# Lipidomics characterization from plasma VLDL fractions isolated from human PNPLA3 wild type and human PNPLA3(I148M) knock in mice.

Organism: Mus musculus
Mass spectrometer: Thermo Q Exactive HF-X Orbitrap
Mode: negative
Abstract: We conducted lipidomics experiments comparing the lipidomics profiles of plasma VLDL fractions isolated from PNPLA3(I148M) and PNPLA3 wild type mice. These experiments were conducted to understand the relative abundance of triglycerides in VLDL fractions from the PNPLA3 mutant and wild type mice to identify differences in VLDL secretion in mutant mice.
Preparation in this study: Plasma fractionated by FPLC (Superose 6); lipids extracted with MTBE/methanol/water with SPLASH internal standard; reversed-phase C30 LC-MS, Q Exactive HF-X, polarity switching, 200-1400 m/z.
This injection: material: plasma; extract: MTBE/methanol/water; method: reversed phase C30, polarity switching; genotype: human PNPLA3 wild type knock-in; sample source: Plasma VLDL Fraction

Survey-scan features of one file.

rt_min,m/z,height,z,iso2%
22.80,402.985,1.9e5,-,-
22.80,346.998,1.9e5,-,-
22.80,743.596,1.8e5,-,-
22.80,292.091,1.8e5,-,-
22.80,308.917,1.8e5,-,-
22.80,470.973,1.8e5,-,-
22.80,713.622,1.7e5,-,-
22.80,693.679,1.7e5,-,-
22.80,341.108,1.7e5,-,-
22.80,301.077,1.7e5,-,-
22.80,525.471,1.6e5,-,-
22.80,293.103,1.3e5,-,-
22.80,246.121,1.3e5,-,-
22.80,386.130,1.2e5,-,-
22.80,362.942,1.2e5,-,-
22.80,249.119,1.1e5,-,-
22.80,298.888,1.1e5,-,-
22.80,246.978,1.1e5,-,-
22.80,371.902,1.1e5,-,-
22.80,588.836,1.1e5,-,-
22.81,650.655,1.9e5,-,-
22.81,455.152,1.8e5,-,-
22.81,401.926,1.6e5,-,-
22.81,578.870,1.6e5,-,-
22.81,803.824,1.6e5,-,-
22.81,775.793,1.6e5,-,-
22.81,736.586,1.5e5,-,-
22.81,440.420,1.5e5,-,-
22.81,383.354,1.5e5,-,-
22.81,665.648,1.4e5,-,-
22.81,314.109,1.3e5,-,-
22.81,375.165,1.3e5,-,-
22.81,596.571,1.3e5,-,-
22.81,719.587,1.3e5,-,-
22.81,329.072,1.2e5,-,-
22.81,225.897,1.2e5,-,-
22.81,208.049,1.1e5,-,-
22.81,247.795,1.1e5,-,-
22.81,212.911,1.1e5,-,-
22.82,482.467,1.9e5,-,-
22.82,762.603,1.7e5,-,-
22.82,761.777,1.7e5,-,-
22.82,244.107,1.3e5,-,-
22.82,315.082,1.3e5,-,-
22.82,737.583,1.2e5,-,-
22.82,258.121,1.2e5,-,-
22.82,332.923,1.1e5,-,-
22.82,706.718,1.1e5,-,-
22.82,485.163,1.0e5,-,-
22.82,250.160,1.0e5,-,-
22.82,325.034,8.4e4,-,-
22.82,460.892,7.4e4,-,-
22.84,397.369,2.1e5,-,-
22.84,772.959,2.0e5,-,-
22.84,791.788,1.6e5,-,-
22.84,273.121,1.5e5,-,-
22.84,692.702,1.5e5,-,-
22.84,490.859,1.4e5,-,-
22.84,304.127,1.1e5,-,-
22.84,300.976,9.2e4,-,-
22.85,224.943,1.8e5,-,-
22.85,854.962,1.1e5,-,-
22.85,365.135,1.1e5,-,-
22.87,400.109,1.2e5,-,-
22.87,542.856,8.6e4,-,-
22.88,581.534,1.2e5,-,-
22.88,947.938,1.0e5,-,-
22.88,249.117,1.0e5,-,-
22.88,301.525,9.7e4,-,-
22.90,248.731,1.7e5,-,-
22.90,514.922,1.3e5,-,-
22.90,236.930,1.3e5,-,-
22.90,508.894,1.1e5,-,-
22.90,506.872,9.7e4,-,-
22.91,300.082,1.3e5,-,-
22.91,709.675,1.2e5,-,-
22.91,697.661,1.1e5,-,-
22.91,384.949,1.1e5,-,-
22.91,570.890,7.4e4,-,-
22.93,456.898,1.2e5,-,-
22.93,763.605,7.3e4,-,-
22.94,247.094,1.1e5,-,-
22.96,553.503,9.9e4,-,-
22.96,201.113,8.3e4,-,-
22.96,426.404,7.1e4,-,-
22.97,371.169,1.4e5,-,-
22.97,838.949,1.2e5,-,-
22.97,243.060,1.1e5,-,-
22.97,693.679,1.0e5,-,-
22.97,572.824,7.8e4,-,-
22.97,246.978,7.7e4,-,-
22.99,793.765,1.0e5,-,-
23.00,641.598,1.6e5,-,-
23.00,303.132,1.1e5,-,-
23.00,399.151,9.0e4,-,-
23.00,504.877,8.8e4,-,-
23.00,294.952,7.5e4,-,-
23.00,212.988,6.9e4,-,-
23.02,775.792,1.1e5,-,-
23.02,383.354,1.0e5,-,-
23.02,721.710,7.7e4,-,-
23.03,246.121,9.6e4,-,-
23.03,524.513,7.9e4,-,-
23.05,514.455,2.1e5,-,-
23.05,765.734,1.4e5,-,-
23.05,725.693,1.3e5,-,-
23.05,212.911,1.1e5,-,-
23.05,709.675,1.0e5,-,-
23.05,510.883,9.9e4,-,-
23.05,748.620,8.1e4,-,-
23.06,248.731,1.4e5,-,-
23.06,920.910,1.0e5,-,-
23.06,761.777,9.1e4,-,-
23.08,249.150,1.5e5,-,-
23.08,744.599,1.0e5,-,-
23.09,849.828,9.0e4,-,-
23.09,793.631,8.9e4,-,-
23.09,650.655,8.0e4,-,-
23.10,753.724,1.2e5,-,-
23.10,719.587,8.2e4,-,-
23.10,200.919,7.6e4,-,-
23.12,278.111,1.3e5,-,-
23.13,426.985,1.2e5,-,-
23.13,301.524,9.0e4,-,-
23.13,443.373,7.3e4,-,-
23.13,404.095,6.5e4,-,-
23.15,682.643,1.1e5,-,-
23.15,727.601,1.1e5,-,-
23.15,266.910,8.9e4,-,-
23.15,497.440,8.9e4,-,-
23.15,497.459,7.6e4,-,-
23.15,485.162,7.5e4,-,-
23.16,588.835,1.3e5,-,-
23.16,262.124,1.1e5,-,-
23.16,471.147,8.8e4,-,-
23.16,372.127,7.0e4,-,-
23.18,494.971,1.2e5,-,-
23.18,300.976,9.7e4,-,-
23.18,273.121,9.4e4,-,-
23.18,727.648,8.7e4,-,-
23.19,594.964,7.8e4,-,-
23.21,221.154,1.2e5,-,-
23.21,212.911,7.2e4,-,-
23.22,218.078,1.4e5,-,-
23.22,358.087,1.2e5,-,-
23.22,257.126,1.1e5,-,-
23.22,230.042,9.5e4,-,-
23.22,506.874,7.5e4,-,-
23.24,496.483,1.3e5,-,-
23.24,262.075,1.1e5,-,-
23.24,737.582,9.8e4,-,-
23.24,327.093,8.9e4,-,-
23.25,276.104,1.1e5,-,-
23.25,427.157,6.4e4,-,-
23.27,864.847,1.6e5,-,-
23.27,264.095,1.0e5,-,-
23.27,763.756,9.1e4,-,-
23.28,228.905,1.1e5,-,-
23.28,294.952,8.5e4,-,-
23.28,267.010,8.3e4,-,-
23.28,753.724,8.1e4,-,-
23.30,572.888,8.6e4,-,-
23.31,472.912,1.1e5,-,-
23.31,421.943,9.8e4,-,-
23.32,510.882,1.1e5,-,-
23.32,440.420,9.9e4,-,-
23.32,264.935,9.1e4,-,-
23.34,269.140,1.1e5,-,-
23.34,262.124,1.1e5,-,-
23.34,285.968,1.1e5,-,-
23.34,761.778,1.0e5,-,-
23.34,510.498,9.6e4,-,-
23.34,584.842,9.2e4,-,-
23.34,239.129,8.8e4,-,-
23.34,394.976,7.8e4,-,-
23.35,286.117,1.2e5,-,-
23.35,262.989,1.1e5,-,-
23.35,588.836,9.5e4,-,-
23.37,399.960,1.0e5,-,-
23.37,947.938,9.7e4,-,-
23.37,566.560,7.3e4,-,-
23.38,250.981,9.0e4,-,-
23.40,522.911,1.2e5,-,-
23.40,736.586,1.2e5,-,-
23.40,200.919,1.1e5,-,-
23.40,248.830,1.1e5,-,-
23.40,821.796,9.0e4,-,-
23.40,781.755,9.0e4,-,-
23.41,229.131,8.7e4,-,-
23.43,836.815,1.9e5,-,-
23.43,232.932,1.7e5,-,-
23.43,763.757,1.4e5,-,-
23.43,733.746,7.6e4,-,-
23.44,454.436,1.6e5,-,-
23.44,494.971,1.3e5,-,-
23.44,556.871,1.3e5,-,-
23.44,552.546,9.0e4,-,-
23.44,470.913,6.6e4,-,-
23.46,248.731,1.4e5,-,-
23.46,510.498,1.1e5,-,-
23.46,371.169,1.1e5,-,-
23.46,525.452,9.5e4,-,-
23.46,497.459,8.5e4,-,-
23.46,362.876,7.1e4,-,-
23.47,371.902,9.5e4,-,-
23.47,456.898,9.4e4,-,-
23.47,506.872,8.2e4,-,-
23.47,323.036,6.9e4,-,-
23.49,719.731,1.2e5,-,-
23.49,293.103,8.3e4,-,-
23.50,521.915,1.4e5,-,-
23.50,492.856,1.3e5,-,-
23.50,278.111,1.1e5,-,-
23.50,383.354,1.1e5,-,-
23.50,384.084,1.0e5,-,-
23.50,378.919,9.3e4,-,-
23.50,331.113,8.8e4,-,-
23.50,504.877,7.8e4,-,-
23.50,719.587,7.1e4,-,-
23.52,725.693,1.6e5,-,-
23.52,300.082,1.5e5,-,-
23.52,854.961,1.1e5,-,-
23.52,840.947,6.0e4,-,-
23.53,626.581,1.9e5,-,-
23.53,798.608,1.4e5,-,-
23.53,386.130,1.1e5,-,-
23.53,457.167,7.5e4,-,-
23.55,919.906,1.6e5,-,-
23.55,458.895,1.3e5,-,-
23.55,738.706,1.2e5,-,-
23.56,367.907,1.1e5,-,-
23.57,852.965,1.3e5,-,-
23.57,709.675,1.2e5,-,-
23.57,315.082,1.1e5,-,-
23.57,761.777,9.5e4,-,-
23.57,429.357,8.2e4,-,-
23.57,212.988,6.8e4,-,-
23.59,243.060,1.1e5,-,-
23.59,375.164,8.3e4,-,-
23.60,273.121,1.2e5,-,-
23.62,585.535,1.9e5,-,-
23.62,682.644,1.2e5,-,-
23.62,538.529,1.1e5,-,-
23.62,250.160,9.6e4,-,-
23.63,460.892,6.1e4,-,-
23.65,399.960,1.4e5,-,-
23.65,522.911,1.0e5,-,-
23.66,838.947,1.1e5,-,-
23.66,236.106,1.1e5,-,-
23.66,485.162,8.5e4,-,-
23.66,231.049,6.8e4,-,-
23.68,919.906,1.5e5,-,-
23.68,250.981,1.1e5,-,-
23.68,229.938,1.0e5,-,-
23.68,230.041,1.0e5,-,-
23.68,588.836,9.5e4,-,-
23.68,727.601,8.3e4,-,-
23.69,494.971,1.1e5,-,-
23.69,200.919,1.0e5,-,-
23.69,486.952,9.5e4,-,-
23.71,224.942,1.9e5,-,-
23.71,467.949,1.0e5,-,-
23.71,386.130,1.0e5,-,-
23.71,524.514,8.5e4,-,-
23.72,581.534,1.5e5,-,-
23.72,426.985,1.2e5,-,-
23.72,501.442,1.2e5,-,-
23.72,506.872,1.1e5,-,-
23.72,553.503,1.0e5,-,-
23.72,323.036,7.3e4,-,-
23.73,654.612,1.6e5,-,-
23.73,333.938,1.0e5,-,-
23.73,345.983,9.3e4,-,-
23.75,442.895,1.5e5,-,-
23.75,314.109,1.4e5,-,-
23.75,542.856,1.2e5,-,-
23.75,276.104,9.6e4,-,-
23.76,248.731,1.5e5,-,-
23.76,852.966,1.4e5,-,-
23.76,300.976,1.2e5,-,-
23.76,204.970,1.0e5,-,-
23.76,221.154,9.4e4,-,-
23.76,497.440,9.4e4,-,-
23.76,286.116,8.7e4,-,-
23.79,427.156,8.9e4,-,-
23.79,426.405,8.0e4,-,-
23.79,444.974,7.6e4,-,-
23.81,384.083,1.1e5,-,-
23.81,460.892,1.1e5,-,-
23.81,375.164,1.1e5,-,-
23.81,331.113,9.4e4,-,-
23.82,250.160,1.1e5,-,-
23.82,691.699,1.0e5,-,-
23.82,247.795,8.5e4,-,-
23.82,504.877,7.7e4,-,-
23.82,470.913,7.6e4,-,-
23.82,606.848,7.5e4,-,-
23.84,892.878,1.5e5,-,-
23.84,440.420,1.3e5,-,-
23.84,737.582,1.2e5,-,-
23.84,248.828,1.1e5,-,-
23.84,484.446,1.1e5,-,-
23.85,317.966,9.3e4,-,-
23.85,471.146,6.8e4,-,-
23.85,228.905,6.8e4,-,-
23.87,292.090,1.3e5,-,-
23.87,570.890,9.7e4,-,-
23.87,494.853,9.1e4,-,-
23.87,719.730,8.7e4,-,-
23.87,401.926,7.1e4,-,-
23.88,641.598,1.6e5,-,-
23.88,249.119,1.2e5,-,-
23.88,508.894,1.2e5,-,-
23.88,735.725,1.1e5,-,-
23.88,236.106,1.1e5,-,-
23.88,525.452,1.0e5,-,-
23.88,383.353,9.6e4,-,-
23.88,378.919,8.7e4,-,-
23.88,255.110,8.2e4,-,-
23.88,472.911,7.6e4,-,-
23.89,753.723,1.0e5,-,-
23.89,237.088,1.0e5,-,-
23.89,345.264,8.6e4,-,-
23.91,736.586,1.2e5,-,-
23.92,243.060,9.4e4,-,-
23.92,460.893,8.1e4,-,-
23.94,468.451,1.3e5,-,-
23.94,426.951,1.3e5,-,-
23.94,262.075,1.1e5,-,-
23.94,649.651,1.1e5,-,-
23.94,229.938,8.5e4,-,-
23.94,427.107,7.0e4,-,-
23.95,919.906,1.6e5,-,-
23.95,365.135,6.6e4,-,-
23.97,586.838,1.1e5,-,-
23.98,304.127,1.2e5,-,-
23.98,267.011,9.6e4,-,-
24.00,344.091,1.2e5,-,-
24.00,262.124,1.1e5,-,-
24.00,457.167,8.4e4,-,-
24.03,663.668,1.0e5,-,-
24.03,733.745,9.2e4,-,-
24.04,497.440,1.2e5,-,-
24.04,744.599,1.1e5,-,-
24.04,236.106,1.1e5,-,-
24.04,490.859,9.7e4,-,-
24.04,258.122,8.2e4,-,-
24.05,621.620,1.4e5,-,-
24.05,793.765,1.2e5,-,-
24.05,747.761,9.2e4,-,-
24.07,486.424,1.8e5,-,-
24.07,553.503,1.2e5,-,-
24.07,588.836,1.1e5,-,-
24.07,486.952,9.5e4,-,-
24.07,308.916,8.8e4,-,-
24.08,635.636,1.0e5,-,-
24.08,208.072,8.7e4,-,-
24.10,375.164,1.3e5,-,-
24.10,244.107,1.0e5,-,-
24.10,581.534,8.9e4,-,-
24.10,229.108,8.6e4,-,-
24.11,232.932,1.7e5,-,-
24.11,466.945,1.1e5,-,-
24.11,494.971,1.1e5,-,-
24.11,315.104,1.0e5,-,-
24.11,315.143,1.0e5,-,-
24.11,727.602,8.5e4,-,-
24.11,710.649,7.9e4,-,-
24.14,427.157,1.2e5,-,-
24.14,262.075,1.0e5,-,-
24.14,384.084,7.5e4,-,-
24.16,257.126,1.3e5,-,-
24.16,707.694,1.2e5,-,-
24.16,371.169,9.4e4,-,-
24.16,426.404,7.8e4,-,-
24.16,215.128,6.9e4,-,-
24.17,557.503,1.9e5,-,-
24.17,793.631,1.4e5,-,-
24.17,250.981,8.7e4,-,-
24.19,311.169,1.7e5,-,-
24.19,468.451,1.3e5,-,-
24.19,852.965,1.2e5,-,-
24.19,378.919,1.2e5,-,-
24.19,371.902,9.6e4,-,-
24.19,241.144,7.8e4,-,-
24.19,453.136,7.5e4,-,-
24.20,383.353,2.0e5,-,-
24.20,697.661,1.7e5,-,-
24.20,607.605,1.4e5,-,-
24.20,510.498,1.2e5,-,-
24.20,594.965,1.0e5,-,-
24.20,677.682,7.5e4,-,-
24.21,200.919,9.8e4,-,-
24.21,383.119,6.3e4,-,-
24.23,236.930,1.5e5,-,-
24.23,482.467,1.4e5,-,-
24.23,276.104,8.6e4,-,-
24.23,581.534,7.6e4,-,-
24.23,231.049,6.4e4,-,-
24.24,809.786,9.9e4,-,-
